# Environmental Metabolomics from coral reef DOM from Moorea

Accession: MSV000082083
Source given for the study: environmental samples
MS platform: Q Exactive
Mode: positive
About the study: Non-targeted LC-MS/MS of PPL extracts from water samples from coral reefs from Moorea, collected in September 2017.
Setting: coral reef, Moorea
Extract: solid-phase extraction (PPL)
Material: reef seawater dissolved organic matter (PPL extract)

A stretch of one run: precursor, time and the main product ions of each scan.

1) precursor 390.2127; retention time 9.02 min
83.0494, 8; 85.0288, 2; 95.0857, 3; 101.0598, 16; 105.0700, 2; 111.0442, 50; 123.0805, 2; 129.0547, 19; 141.0912, 2; 147.0654, 4; 169.0862, 16; 187.0967, 96; 227.1280, 13; 245.1384, 9; 355.1905, 1; 373.1863, 100

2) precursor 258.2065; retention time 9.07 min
79.0544, 2; 81.0700, 13; 83.0856, 10; 85.0649, 1; 93.0699, 5; 95.0855, 11; 97.0648, 4; 97.1012, 8; 100.0756, 2; 107.0855, 11; 109.1012, 3; 110.0964, 2; 111.0804, 4; 114.0913, 2; 121.1011, 9; 123.1167, 2; 124.1120, 3; 125.0960, 2; 131.0855, 3; 135.1167, 3; 138.1277, 2; 147.1167, 1; 149.1325, 2; 163.1481, 27; 173.1325, 10; 180.1747, 29; 181.1586, 12; 190.1590, 2; 191.1430, 3; 198.1852, 5; 208.1696, 7; 209.1537, 2; 213.1849, 1; 226.1802, 100; 227.1641, 2; 258.2035, 1

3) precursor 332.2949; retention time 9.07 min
114.1279, 10; 203.1434, 2; 219.1748, 100; 332.2951, 8

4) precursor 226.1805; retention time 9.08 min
79.0545, 6; 81.0701, 28; 83.0857, 24; 84.0810, 2; 84.9599, 2; 85.0649, 2; 86.0602, 3; 93.0700, 11; 95.0856, 22; 96.0809, 3; 97.0649, 7; 97.1013, 16; 100.0758, 5; 107.0856, 21; 109.1014, 5; 110.0966, 5; 111.0806, 7; 114.0915, 6; 121.1013, 18; 123.1169, 4; 124.1122, 8; 125.0962, 4; 128.1070, 3; 131.0857, 5; 135.1168, 5; 138.1278, 6; 162.0076, 2; 163.1483, 35; 173.1327, 10; 180.1748, 79; 181.1588, 12; 190.1592, 5; 191.1431, 2; 198.1854, 10; 208.1698, 10; 226.1804, 100

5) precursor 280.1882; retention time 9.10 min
95.0855, 71; 109.1013, 74; 203.1070, 100; 239.1455, 53

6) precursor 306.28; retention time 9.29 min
85.1014, 22; 127.1484, 2; 135.0805, 4; 177.1281, 1; 180.1385, 14; 219.1751, 2; 261.2214, 4; 306.2790, 100

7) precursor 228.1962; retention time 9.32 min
79.0544, 5; 81.0701, 41; 83.0857, 36; 85.0649, 5; 91.0542, 6; 93.0700, 12; 95.0856, 100; 97.0648, 8; 97.1012, 27; 99.0805, 4; 105.0699, 7; 107.0856, 8; 109.1012, 64; 111.0804, 10; 111.1168, 4; 115.0754, 2; 119.0856, 19; 121.1012, 6; 123.0805, 5; 123.1168, 8; 125.0962, 3; 129.0909, 3; 133.1012, 23; 135.1169, 7; 137.0961, 9; 141.0910, 2; 147.1169, 12; 149.1326, 7; 151.1119, 4; 151.1482, 11; 165.1640, 2; 175.1482, 68; 193.1588, 27; 210.1853, 3; 211.1693, 8; 228.1959, 11

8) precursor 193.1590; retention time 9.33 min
79.0554, 8; 81.0710, 28; 83.0495, 3; 83.0866, 5; 85.0659, 4; 91.0544, 12; 93.0701, 23; 95.0500, 2; 95.0857, 46; 97.0649, 8; 99.0805, 3; 105.0701, 18; 107.0857, 20; 109.0650, 3; 109.1014, 25; 111.0806, 7; 113.0970, 2; 119.0493, 8; 119.0857, 34; 120.0527, 14; 121.1014, 12; 123.0805, 5; 123.1169, 3; 131.0864, 1; 133.1013, 40; 135.0811, 2; 135.1170, 15; 137.0604, 2; 137.0962, 6; 147.1170, 24; 149.1328, 20; 151.1122, 3; 165.1280, 1; 175.1122, 2; 175.1484, 95; 193.1587, 100

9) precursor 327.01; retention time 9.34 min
98.9843, 100; 116.9947, 1; 174.9925, 17; 251.0003, 3

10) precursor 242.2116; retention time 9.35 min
79.0545, 4; 81.0701, 16; 83.0857, 12; 85.0650, 2; 86.0603, 1; 91.0543, 3; 93.0700, 9; 95.0856, 25; 96.0891, 1; 97.0651, 4; 97.1014, 5; 99.0806, 1; 100.0757, 2; 105.0700, 3; 107.0857, 6; 109.1013, 17; 110.1044, 1; 111.0804, 4; 114.0913, 2; 119.0856, 6; 121.1012, 4; 123.0807, 1; 123.1167, 2; 125.0964, 1; 133.1013, 9; 135.1168, 3; 137.0962, 1; 147.1169, 5; 149.1324, 4; 151.1484, 1; 175.1483, 13; 192.1758, 3; 193.1589, 4; 210.1855, 29; 225.1854, 10; 242.2119, 100

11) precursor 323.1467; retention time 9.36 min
113.0596, 1; 251.1256, 18; 323.1469, 100

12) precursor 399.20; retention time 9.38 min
81.0699, 1; 83.0857, 1; 93.0699, 1; 95.0856, 2; 100.1122, 14; 107.0857, 1; 109.1012, 2; 117.1387, 4; 119.0855, 1; 121.1013, 1; 125.0965, 1; 267.1202, 2; 268.0003, 1; 268.0359, 1; 283.0307, 5; 283.1154, 3; 284.0310, 19; 285.0457, 2; 286.0463, 9; 297.0461, 25; 297.1297, 3; 298.0466, 100; 327.1407, 2; 340.0945, 7; 343.1366, 7; 364.3575, 2; 381.3845, 18; 399.2028, 63

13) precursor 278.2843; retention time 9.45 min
81.0702, 1; 84.0810, 12; 95.0856, 2; 109.1014, 1; 112.1123, 1; 123.1169, 1; 278.2844, 100

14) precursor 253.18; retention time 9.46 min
81.0702, 3; 83.0857, 1; 85.0650, 1; 91.0544, 1; 93.0699, 2; 95.0493, 13; 95.0857, 5; 105.0337, 6; 105.0702, 2; 107.0857, 3; 109.1014, 4; 111.0805, 2; 113.0598, 6; 119.0857, 3; 121.1013, 3; 123.1172, 1; 127.0755, 2; 133.1014, 3; 135.1171, 2; 137.0962, 3; 147.1170, 3; 151.1118, 1; 155.1073, 1; 161.0965, 1; 161.1329, 2; 163.0757, 7; 163.1485, 1; 175.1132, 1; 175.1485, 2; 177.1644, 1; 179.1069, 8; 197.1175, 100; 203.1798, 8; 207.1745, 2; 235.1701, 2; 253.1810, 20

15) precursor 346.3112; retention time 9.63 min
81.0702, 1; 83.0857, 1; 95.0855, 1; 100.1122, 3; 107.0856, 1; 112.1125, 1; 113.1325, 1; 114.0919, 1; 114.1279, 19; 121.1016, 1; 135.0806, 5; 152.1068, 1; 163.1121, 1; 177.1277, 1; 233.1904, 24; 234.1856, 4; 247.2060, 3; 278.2197, 1; 296.2303, 1; 310.2475, 1; 328.2993, 1; 329.1745, 1; 346.3104, 100

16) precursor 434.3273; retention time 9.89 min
76.0397, 1; 81.0701, 3; 91.0545, 2; 93.0702, 5; 95.0858, 1; 97.0650, 2; 99.0444, 1; 105.0701, 1; 107.0859, 1; 109.1014, 1; 112.1123, 70; 119.0857, 2; 121.0653, 1; 121.1013, 1; 123.0808, 1; 125.0599, 4; 131.0858, 1; 133.1012, 2; 142.1230, 1; 145.1017, 1; 157.1019, 1; 159.1174, 2; 161.0969, 1; 164.1440, 2; 177.1276, 4; 242.2846, 1; 243.2883, 2; 248.2018, 2; 266.2118, 3; 284.2231, 1; 380.2962, 1; 385.2053, 1; 398.3065, 7; 399.2574, 1; 416.3172, 33; 434.3329, 100

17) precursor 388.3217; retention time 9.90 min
83.0847, 1; 85.1003, 2; 93.0688, 1; 114.1278, 2; 149.0600, 8; 177.0905, 1; 191.1069, 5; 205.1219, 1; 219.1395, 1; 275.2008, 28; 306.2428, 12; 370.3494, 1; 388.3222, 100

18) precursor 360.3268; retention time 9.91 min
83.0857, 2; 85.1014, 8; 95.0856, 2; 97.0650, 1; 100.1121, 3; 107.0856, 2; 114.0916, 7; 114.1279, 45; 115.0755, 6; 119.0857, 1; 125.0960, 1; 135.0806, 5; 149.0961, 2; 163.1120, 16; 177.1276, 4; 191.1432, 4; 234.1496, 1; 234.1854, 3; 247.2060, 28; 261.2219, 3; 298.3108, 4; 342.3145, 4; 360.3269, 100

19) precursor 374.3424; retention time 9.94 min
83.0857, 1; 85.1013, 13; 114.1279, 12; 126.1278, 2; 127.1483, 1; 135.0805, 3; 166.1228, 2; 177.1276, 1; 191.1432, 1; 248.2011, 2; 261.2215, 2; 292.2635, 2; 374.3417, 100

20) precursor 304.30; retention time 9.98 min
91.0544, 43; 212.2377, 25; 304.3000, 100

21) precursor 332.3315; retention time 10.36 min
91.0544, 36; 240.2690, 22; 332.3314, 100

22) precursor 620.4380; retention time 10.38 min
87.0443, 16; 89.0600, 100; 93.0702, 5; 119.0858, 3; 121.0651, 27; 123.0807, 2; 131.0706, 7; 133.0862, 72; 135.0803, 2; 147.0806, 14; 149.0964, 6; 159.1175, 2; 165.0915, 19; 175.0965, 5; 175.1107, 2; 177.1128, 23; 191.1071, 6; 193.1230, 2; 209.1173, 6; 211.1334, 4; 217.1235, 2; 221.1384, 4; 233.1903, 32; 235.1336, 4; 259.2058, 4; 270.3159, 20; 277.2167, 49; 283.1758, 2; 321.2426, 11; 330.3144, 2; 350.3774, 5; 362.3781, 5; 447.3470, 5; 491.2873, 8; 603.4114, 19; 620.4365, 9

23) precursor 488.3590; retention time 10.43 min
81.0700, 9; 87.0441, 4; 89.0599, 100; 91.0541, 4; 93.0699, 12; 95.0492, 4; 95.0854, 7; 105.0699, 4; 107.0855, 11; 109.1013, 7; 119.0854, 10; 121.0650, 69; 121.1012, 3; 123.0799, 3; 133.0862, 77; 133.1011, 13; 135.0804, 3; 145.1010, 9; 147.0808, 18; 149.0966, 8; 151.1122, 4; 159.1168, 4; 165.0913, 50; 177.1120, 19; 177.1268, 4; 187.1483, 3; 209.1170, 21; 233.1906, 23; 271.1536, 8; 277.2167, 45; 315.1797, 3; 359.2069, 81; 401.1274, 3; 424.1442, 11; 471.2734, 3; 471.3323, 36

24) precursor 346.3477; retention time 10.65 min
91.0544, 63; 254.2846, 11; 305.1928, 1; 346.3475, 100

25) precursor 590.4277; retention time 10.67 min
85.1014, 21; 87.0443, 13; 89.0599, 100; 91.0541, 3; 93.0702, 4; 107.0856, 2; 109.1013, 3; 119.0856, 2; 121.0649, 28; 121.1010, 2; 131.0705, 6; 133.0861, 76; 135.0808, 6; 147.0807, 13; 149.0965, 8; 163.1119, 5; 165.0914, 20; 167.1067, 3; 175.0967, 3; 177.1126, 20; 191.1070, 4; 193.1229, 3; 209.1175, 7; 221.1384, 3; 235.1331, 3; 247.2059, 26; 255.1583, 2; 270.3155, 4; 273.2212, 3; 291.2320, 44; 317.2472, 3; 335.2584, 11; 447.2595, 8; 447.3474, 5; 573.4009, 16; 590.4227, 3

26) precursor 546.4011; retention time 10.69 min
85.1014, 23; 87.0443, 9; 89.0599, 100; 91.0544, 2; 93.0701, 4; 95.0858, 2; 107.0858, 3; 119.0493, 2; 119.0861, 3; 121.0650, 39; 131.0706, 4; 133.0862, 77; 135.0807, 8; 147.0807, 14; 149.0965, 9; 163.1122, 6; 165.0914, 26; 167.1068, 2; 177.1127, 22; 191.1070, 4; 193.1225, 3; 209.1175, 13; 211.1337, 2; 221.1397, 4; 247.2061, 25; 273.2217, 3; 291.2321, 43; 315.1805, 4; 317.2473, 2; 335.2587, 8; 359.2067, 3; 403.2335, 20; 447.3485, 4; 485.3474, 2; 529.3752, 21; 546.4019, 2

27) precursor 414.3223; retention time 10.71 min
81.0702, 3; 85.1014, 22; 87.0443, 1; 89.0599, 49; 91.0543, 2; 93.0700, 9; 95.0491, 1; 95.0856, 4; 103.0544, 1; 107.0857, 2; 109.1014, 3; 119.0492, 2; 119.0858, 2; 121.0650, 67; 121.1009, 1; 123.1170, 1; 133.0861, 27; 135.0806, 2; 135.1170, 2; 139.0754, 1; 147.0807, 6; 149.0963, 2; 149.1326, 2; 163.1122, 1; 165.0913, 46; 177.1125, 7; 183.1020, 5; 209.1176, 14; 227.1284, 3; 247.2059, 6; 271.1543, 100; 291.2320, 6; 396.3635, 2; 397.2960, 7; 414.3167, 11

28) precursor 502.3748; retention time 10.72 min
81.0703, 3; 85.0653, 2; 85.1014, 19; 87.0443, 7; 89.0599, 100; 91.0545, 4; 93.0702, 12; 95.0859, 5; 105.0705, 3; 107.0860, 4; 109.0652, 2; 109.1014, 3; 119.0862, 5; 121.0650, 56; 121.1017, 4; 123.0809, 3; 133.0862, 67; 135.0807, 9; 145.1021, 3; 147.0807, 12; 149.0966, 14; 161.0970, 2; 163.1127, 9; 165.0914, 41; 177.1128, 20; 187.1493, 2; 209.1176, 14; 233.1918, 4; 247.2061, 19; 271.1527, 6; 291.2320, 39; 315.1823, 4; 335.2611, 5; 359.2073, 44; 447.3521, 5; 485.3484, 25

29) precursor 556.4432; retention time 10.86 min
83.0858, 2; 85.1014, 18; 87.0442, 5; 89.0599, 100; 97.1014, 4; 99.1170, 2; 105.0701, 1; 107.0704, 2; 111.1171, 3; 113.1325, 1; 117.0912, 7; 130.0866, 2; 131.0704, 4; 133.0862, 61; 161.1175, 1; 169.1955, 2; 177.1126, 20; 213.2213, 2; 221.1385, 4; 257.2477, 7; 283.1750, 3; 301.2738, 5; 327.2014, 2; 371.2276, 6; 418.9953, 2; 447.3478, 4; 448.3495, 1; 489.0521, 1; 495.3871, 1; 539.4164, 10; 556.4396, 2

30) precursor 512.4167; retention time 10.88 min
83.0859, 2; 85.1014, 18; 87.0443, 4; 89.0599, 100; 97.1014, 5; 99.1169, 3; 107.0706, 2; 109.1015, 1; 111.1171, 4; 113.1327, 1; 117.0912, 6; 131.0708, 1; 133.0862, 58; 169.1955, 2; 177.1125, 18; 213.2223, 3; 221.1387, 3; 239.1486, 2; 257.2480, 7; 283.1751, 3; 301.2740, 5; 327.2015, 9; 447.3475, 4; 451.3622, 1; 495.3900, 13; 512.4222, 7

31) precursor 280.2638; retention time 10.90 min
79.0545, 10; 81.0702, 84; 83.0858, 53; 91.0544, 9; 93.0701, 21; 95.0857, 90; 97.0650, 13; 97.1014, 43; 100.0759, 17; 105.0701, 13; 107.0857, 23; 109.1014, 73; 111.0806, 13; 111.1170, 13; 114.0916, 19; 119.0857, 17; 121.1014, 30; 123.1170, 38; 125.0964, 10; 128.1073, 14; 133.1014, 29; 135.1170, 26; 137.1327, 20; 142.1228, 10; 147.1171, 25; 149.1328, 24; 151.1484, 16; 161.1328, 22; 163.1485, 20; 165.1642, 18; 175.1485, 18; 179.1797, 14; 189.1641, 12; 245.2268, 73; 263.2372, 100; 280.2636, 66

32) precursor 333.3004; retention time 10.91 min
81.0702, 3; 83.0858, 2; 85.1014, 45; 89.0599, 100; 93.0701, 2; 95.0857, 3; 97.1014, 2; 99.1171, 3; 105.0701, 2; 107.0705, 6; 107.0856, 3; 109.1015, 3; 119.0857, 3; 121.1015, 3; 131.0859, 2; 133.0862, 22; 133.1009, 3; 135.1168, 4; 145.1016, 3; 147.1170, 3; 149.1332, 2; 151.0968, 55; 159.1172, 4; 161.1332, 3; 173.1324, 3; 175.1485, 2; 185.1328, 2; 187.1486, 4; 189.1637, 3; 201.1644, 3; 213.1643, 2; 227.1792, 3; 241.1954, 2; 243.2108, 3; 283.2422, 16; 301.2182, 2

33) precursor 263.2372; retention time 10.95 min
79.0545, 12; 81.0702, 69; 83.0858, 13; 91.0546, 4; 93.0700, 15; 95.0857, 76; 97.0653, 2; 97.1016, 7; 99.0806, 3; 105.0702, 8; 107.0858, 10; 109.1014, 53; 111.0805, 4; 119.0856, 12; 121.1013, 14; 123.1170, 21; 131.0855, 2; 133.1014, 16; 135.1173, 8; 137.1325, 14; 147.1173, 13; 149.1331, 10; 151.1112, 2; 151.1486, 8; 153.1298, 2; 161.1328, 14; 163.1488, 9; 165.1644, 9; 175.1487, 10; 179.1797, 3; 189.1643, 4; 203.1797, 2; 217.1973, 2; 233.1170, 2; 245.2270, 30; 263.2372, 100

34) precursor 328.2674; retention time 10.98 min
81.0702, 37; 83.0858, 27; 87.0264, 3; 91.0543, 7; 93.0699, 9; 95.0857, 45; 97.1014, 21; 100.0756, 6; 105.0700, 7; 107.0857, 8; 109.1013, 26; 111.0806, 3; 111.1171, 6; 114.0916, 8; 119.0858, 9; 121.1012, 10; 123.1169, 16; 128.1070, 6; 133.1015, 20; 135.1174, 11; 137.1329, 8; 147.1169, 12; 149.1323, 11; 151.1125, 5; 151.1486, 3; 161.1329, 10; 163.1483, 9; 165.1642, 7; 175.1483, 9; 189.1644, 6; 245.2265, 37; 263.2377, 40; 280.2631, 28; 287.2407, 100; 311.2386, 10; 328.2627, 77

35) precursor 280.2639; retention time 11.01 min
79.0546, 11; 81.0702, 87; 83.0858, 51; 91.0542, 10; 93.0701, 25; 95.0857, 91; 97.0650, 15; 97.1013, 47; 100.0760, 17; 105.0703, 15; 107.0857, 20; 109.1014, 65; 111.0808, 13; 111.1170, 11; 114.0916, 21; 119.0857, 16; 121.1015, 29; 123.1170, 36; 125.0963, 10; 128.1072, 15; 133.1014, 33; 135.1170, 25; 137.1327, 20; 142.1232, 12; 147.1169, 21; 149.1330, 25; 151.1484, 19; 161.1328, 21; 163.1484, 25; 165.1640, 20; 175.1489, 20; 179.1797, 12; 189.1637, 12; 245.2268, 79; 263.2373, 100; 280.2627, 83

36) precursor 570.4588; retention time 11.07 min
83.0860, 3; 85.1015, 17; 87.0443, 5; 89.0599, 100; 97.1015, 4; 99.1171, 2; 111.1170, 2; 113.1327, 1; 117.0911, 6; 127.1485, 1; 131.0709, 1; 133.0862, 58; 177.1126, 21; 183.2115, 2; 221.1396, 3; 223.0636, 5; 225.0433, 3; 227.2012, 22; 227.2383, 2; 237.0797, 21; 271.2632, 6; 283.1743, 1; 299.0623, 7; 315.2909, 4; 355.0709, 1; 371.2288, 6; 447.3481, 5; 553.4313, 8; 570.4578, 1

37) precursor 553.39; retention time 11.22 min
83.0857, 2; 90.9027, 1; 91.0578, 14; 163.1135, 1; 223.0645, 19; 225.0430, 14; 229.9826, 1; 263.1992, 2; 268.9769, 2; 285.0097, 20; 299.0618, 11; 311.1312, 2; 313.1808, 100; 355.0707, 27; 371.1016, 8; 374.6573, 2; 418.9944, 2; 553.3924, 54

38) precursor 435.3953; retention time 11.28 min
81.0703, 1; 83.0856, 1; 93.0701, 2; 95.0857, 3; 97.1012, 1; 109.1011, 9; 119.0860, 2; 133.0859, 1; 137.0959, 2; 149.8842, 1; 153.1524, 1; 154.1229, 100; 171.1495, 55; 199.8581, 1; 271.1457, 1; 417.3161, 2; 418.3678, 2

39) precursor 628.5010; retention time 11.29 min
83.0858, 3; 85.1015, 18; 87.0443, 5; 89.0599, 100; 93.0695, 3; 111.1179, 2; 117.0915, 4; 133.0861, 58; 177.1129, 20; 221.1384, 4; 222.1971, 2; 285.2807, 3; 299.0606, 17; 300.0645, 5; 349.0620, 3; 355.0683, 4; 356.0721, 4; 447.3486, 3; 469.0717, 3; 611.4795, 3

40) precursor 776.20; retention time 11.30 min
75.0262, 2; 91.0576, 100; 114.0734, 7; 149.0450, 25; 167.0559, 67; 181.0721, 4; 221.0858, 10; 223.0643, 14; 225.0437, 33; 227.0226, 8; 237.0797, 12; 239.0955, 47; 268.9797, 9; 281.0514, 10; 283.0314, 12; 285.0100, 55; 299.0616, 95; 303.0200, 3; 324.9875, 3; 344.9782, 21; 355.0708, 48; 357.0128, 3; 359.0291, 27; 371.1044, 13; 373.0840, 3; 400.9844, 12; 415.0369, 17; 418.9959, 73; 429.0883, 3; 445.0844, 11; 447.3471, 8; 460.9512, 13; 478.9620, 4; 489.0568, 27; 534.9680, 14; 549.0265, 4
